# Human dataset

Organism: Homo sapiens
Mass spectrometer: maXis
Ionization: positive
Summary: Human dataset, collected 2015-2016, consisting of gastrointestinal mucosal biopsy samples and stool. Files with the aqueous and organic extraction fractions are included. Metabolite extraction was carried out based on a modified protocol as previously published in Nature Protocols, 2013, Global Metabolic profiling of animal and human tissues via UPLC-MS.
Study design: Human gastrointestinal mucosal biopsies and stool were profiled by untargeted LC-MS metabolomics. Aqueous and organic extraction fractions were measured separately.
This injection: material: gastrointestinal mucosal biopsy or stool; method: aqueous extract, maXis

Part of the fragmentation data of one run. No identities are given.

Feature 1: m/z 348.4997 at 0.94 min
strong (>30%): 136.062 137.045
medium (5-30%): 119.036 126.059 130.090 138.051 144.956 163.906 163.970 165.050 169.060 171.082 181.074 183.994 205.139 220.891 227.030 230.162 264.071 264.877 270.926 313.956

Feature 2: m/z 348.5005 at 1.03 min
strong (>30%): 136.062 137.045
medium (5-30%): 110.071 119.035 120.080 133.019 148.088 150.061 151.072 163.850 164.986 171.074 182.128 184.126 188.041 193.024 235.107 236.910 250.955 262.872 274.996 324.911

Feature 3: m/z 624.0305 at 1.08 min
strong (>30%): 622.028
medium (5-30%): 477.988 540.004 558.015
weak (<5%): 393.969 413.976 415.970 455.987 475.992

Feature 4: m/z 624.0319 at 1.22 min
strong (>30%): 622.028
medium (5-30%): 477.987 540.005
weak (<5%): 393.968 455.986 475.991 558.014 624.030

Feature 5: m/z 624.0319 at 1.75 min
strong (>30%): 622.029
medium (5-30%): 477.988 540.004 558.014
weak (<5%): 393.969 413.976 415.972 455.985 475.992 624.030

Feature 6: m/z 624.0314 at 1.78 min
strong (>30%): 622.028
medium (5-30%): 540.004
weak (<5%): 393.969 413.974 455.984 475.991 477.988 541.007 558.013 624.034

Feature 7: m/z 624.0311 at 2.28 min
strong (>30%): 622.029
medium (5-30%): 477.988 540.005
weak (<5%): 393.970 455.986 475.992 558.014 624.032

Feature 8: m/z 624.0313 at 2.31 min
strong (>30%): 622.028
medium (5-30%): 477.987 540.005
weak (<5%): 331.952 393.969 413.977 455.985 475.992 558.015 624.029

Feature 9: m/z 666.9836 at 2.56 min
strong (>30%): 622.026
medium (5-30%): 112.048 137.063 268.915 270.006 297.127 332.949 413.983 421.138 433.277 455.277 471.120 494.811 514.919 540.002 540.529 577.250 602.023 603.013 623.020 624.025 655.078

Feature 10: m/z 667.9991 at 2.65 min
strong (>30%): 622.031
medium (5-30%): 136.065 152.055 228.977 316.152 395.057 413.244 440.811 501.500 505.519 507.226 535.184 538.195 540.007 557.996 558.071 573.265 580.617 585.284 602.009 623.041 666.337

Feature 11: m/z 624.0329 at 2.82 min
strong (>30%): 622.029
medium (5-30%): 477.986 540.004
weak (<5%): 331.952 393.969 455.986 475.992 541.007 558.014 624.029

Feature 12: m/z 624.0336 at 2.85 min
strong (>30%): 622.029
medium (5-30%): 540.005
weak (<5%): 331.952 393.968 413.974 455.985 475.992 477.987 558.014

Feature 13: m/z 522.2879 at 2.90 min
strong (>30%): 129.103 185.164 213.158 226.117
medium (5-30%): 157.098 169.097 173.124 185.092 195.116 209.090 244.128 284.127 318.159 323.175 364.695 371.156 372.695 373.195 412.216 477.250 478.236 513.266

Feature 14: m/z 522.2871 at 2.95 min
strong (>30%): 129.101 185.164 213.159 244.129
medium (5-30%): 141.103 157.097 169.098 185.093 186.165 195.119 201.123 226.116 284.120 300.187 323.163 324.168 371.153 372.694 407.201 412.213 416.208 461.273

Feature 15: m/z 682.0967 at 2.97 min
strong (>30%): 622.026
medium (5-30%): 110.068 129.100 129.120 130.052 208.109 224.103 228.177 259.103 331.078 373.670 413.169 477.984 495.249 503.231 539.998 583.265 607.674 612.210 623.013 657.668 672.329

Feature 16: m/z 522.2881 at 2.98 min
strong (>30%): 129.102 157.096 185.164 213.158 284.123 372.694
medium (5-30%): 169.098 173.127 185.089 186.167 216.096 226.118 244.127 256.126 297.152 345.172 371.152 373.196 412.216 416.209 477.242 499.249

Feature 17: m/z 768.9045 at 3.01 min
strong (>30%): 129.103
medium (5-30%): 187.067 187.109 240.126 242.180 258.114 315.172 369.139 414.244 416.735 424.203 480.730 487.252 489.658 503.669 544.287 589.977 600.829 622.028 626.635 640.856 705.888

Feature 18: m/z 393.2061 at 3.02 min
strong (>30%): 393.207
medium (5-30%): 110.072 129.102 136.062 149.023 163.085 183.107 204.058 206.973 211.160 212.114 221.978 244.164 263.150 269.977 272.126 288.126 290.978 301.220 309.151 353.966 355.961

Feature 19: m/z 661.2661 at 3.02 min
strong (>30%): 129.103 158.044 159.044 185.128 203.065 231.060 273.069 324.074 388.096 389.103
medium (5-30%): 157.095 199.115 201.126 258.106 298.135 360.107 370.088 419.137 457.212 505.265 602.019 619.311

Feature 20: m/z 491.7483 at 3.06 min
strong (>30%): 110.072 141.067 156.076 159.076 187.071 216.098 227.114 287.132
medium (5-30%): 129.099 158.090 167.109 171.112 186.088 198.125 209.103 212.101 258.104 259.111 285.152 326.182 329.178 386.212

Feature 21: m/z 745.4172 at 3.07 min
strong (>30%): 745.419
medium (5-30%): 110.072 112.082 156.947 231.099 243.136 248.124 253.171 364.192 382.214 399.231 400.164 426.226 448.243 491.937 492.419 537.240 595.301 617.349 622.025 672.124 729.717

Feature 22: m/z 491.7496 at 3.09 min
strong (>30%): 141.066 156.076 187.070 216.095 227.113 258.107 287.131
medium (5-30%): 110.071 115.087 129.102 157.079 157.132 159.078 186.084 209.102 212.102 215.140 230.111 285.156 311.171 397.219 400.212

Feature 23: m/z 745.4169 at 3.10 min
strong (>30%): 745.423
medium (5-30%): 129.099 201.128 228.146 243.126 248.123 253.169 347.195 422.254 499.096 565.216 597.415 599.363 617.355 622.033 626.355 700.428 705.970 706.423 724.839 733.060 743.914

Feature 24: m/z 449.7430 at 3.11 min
strong (>30%): 116.072 129.102 161.092 173.126 196.102
medium (5-30%): 110.071 120.085 143.082 147.110 171.072 186.117 189.089 209.078 215.138 216.134 236.794 242.147 270.139 356.198 371.925 397.203 428.211

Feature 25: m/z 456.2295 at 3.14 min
strong (>30%): 110.072 156.076 159.076 187.071 216.097 227.113
medium (5-30%): 136.078 152.062 157.078 157.131 158.088 171.113 181.106 198.086 209.098 226.119 228.118 269.117 287.135 311.162 323.190 356.145

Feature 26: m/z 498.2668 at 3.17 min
strong (>30%): 129.102 171.113 187.144
medium (5-30%): 101.072 114.090 142.122 143.122 152.055 188.147 195.108 196.073 196.100 205.102 213.085 213.121 230.116 230.151 240.134 258.111 341.170 382.205 410.248

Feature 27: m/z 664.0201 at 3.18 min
strong (>30%): 129.101 187.144 622.024
medium (5-30%): 101.070 143.116 171.112 181.091 215.142 230.152 240.144 258.103 268.171 351.223 467.680 514.259 528.310 539.992 547.948 548.290 557.284 592.309 593.645

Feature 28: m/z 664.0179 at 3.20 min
strong (>30%): 129.103 187.143 209.131 592.302 592.634 622.027
medium (5-30%): 166.066 171.117 198.127 216.141 217.089 230.149 240.095 240.136 369.172 456.243 457.262 508.266 540.016 623.021 650.314 657.398

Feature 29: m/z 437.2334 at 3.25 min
strong (>30%): 437.233
medium (5-30%): 120.082 129.102 187.111 227.063 276.130
weak (<5%): 110.070 155.090 157.097 165.024 170.055 201.103 285.164 298.085 298.181 309.259 337.095 337.211 338.203 356.946 359.145 422.909

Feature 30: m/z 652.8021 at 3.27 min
strong (>30%): 129.102 226.117 544.210 652.804
medium (5-30%): 104.053 130.102 152.049 203.082 209.088 213.088 227.123 244.129 251.129 258.144 276.153 327.146 344.126 355.163 389.238 415.160 545.203 585.275
